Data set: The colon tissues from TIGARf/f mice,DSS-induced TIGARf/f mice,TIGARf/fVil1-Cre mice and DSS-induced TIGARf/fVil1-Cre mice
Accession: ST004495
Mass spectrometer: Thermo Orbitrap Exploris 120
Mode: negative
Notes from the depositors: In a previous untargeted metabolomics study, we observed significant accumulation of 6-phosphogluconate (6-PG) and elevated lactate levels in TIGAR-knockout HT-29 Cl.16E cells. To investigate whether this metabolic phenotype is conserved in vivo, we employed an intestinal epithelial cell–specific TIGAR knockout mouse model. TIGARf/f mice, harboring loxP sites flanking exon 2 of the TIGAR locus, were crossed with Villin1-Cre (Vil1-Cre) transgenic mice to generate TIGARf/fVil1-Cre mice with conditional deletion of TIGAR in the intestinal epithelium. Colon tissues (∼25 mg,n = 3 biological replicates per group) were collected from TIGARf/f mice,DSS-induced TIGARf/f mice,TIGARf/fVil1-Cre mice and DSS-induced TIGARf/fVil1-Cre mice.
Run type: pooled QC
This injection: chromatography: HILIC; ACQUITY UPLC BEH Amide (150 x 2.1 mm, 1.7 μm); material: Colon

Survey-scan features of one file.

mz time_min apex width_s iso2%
919.0045 3.29 4.7e4 2 -
524.9883 3.29 4.6e4 3 55
451.9525 3.29 4.5e4 2 -
689.9248 3.29 4.4e4 3 65
588.9723 3.29 4.4e4 2 -
695.9953 3.29 4.3e4 3 -
561.0002 3.29 4.3e4 4 -
879.0521 3.29 4.2e4 2 -
789.9655 3.29 4.1e4 3 -
633.0116 3.29 4.0e4 2 -
752.9887 3.29 4.0e4 2 -
631.9666 3.29 3.9e4 2 -
730.9977 3.29 3.8e4 2 -
493.9586 3.29 3.8e4 3 -
497.9681 3.29 3.7e4 3 -
805.9443 3.29 3.7e4 3 -
570.9940 3.29 3.7e4 3 -
505.9138 3.29 3.7e4 3 -
608.9659 3.29 3.7e4 2 -
564.9726 3.29 3.7e4 3 -
668.9763 3.29 3.6e4 2 -
487.9429 3.29 3.6e4 3 -
693.9449 3.29 3.6e4 2 -
494.0076 3.29 3.4e4 4 -
629.9676 3.29 3.4e4 2 -
1001.9822 3.29 3.4e4 2 -
817.9718 3.29 3.4e4 2 -
651.9571 3.29 3.3e4 2 -
673.9937 3.29 3.3e4 3 -
464.9431 3.29 3.3e4 3 -
480.9168 3.29 3.2e4 3 49
496.9677 3.29 3.2e4 3 -
778.9995 3.29 3.1e4 2 -
628.9921 3.29 3.1e4 2 -
500.9434 3.29 3.0e4 3 -
900.9542 3.29 3.0e4 3 -
693.0188 3.29 2.9e4 2 -
408.9812 3.29 2.9e4 3 -
609.9664 3.29 2.8e4 3 -
837.9643 3.29 2.8e4 2 -
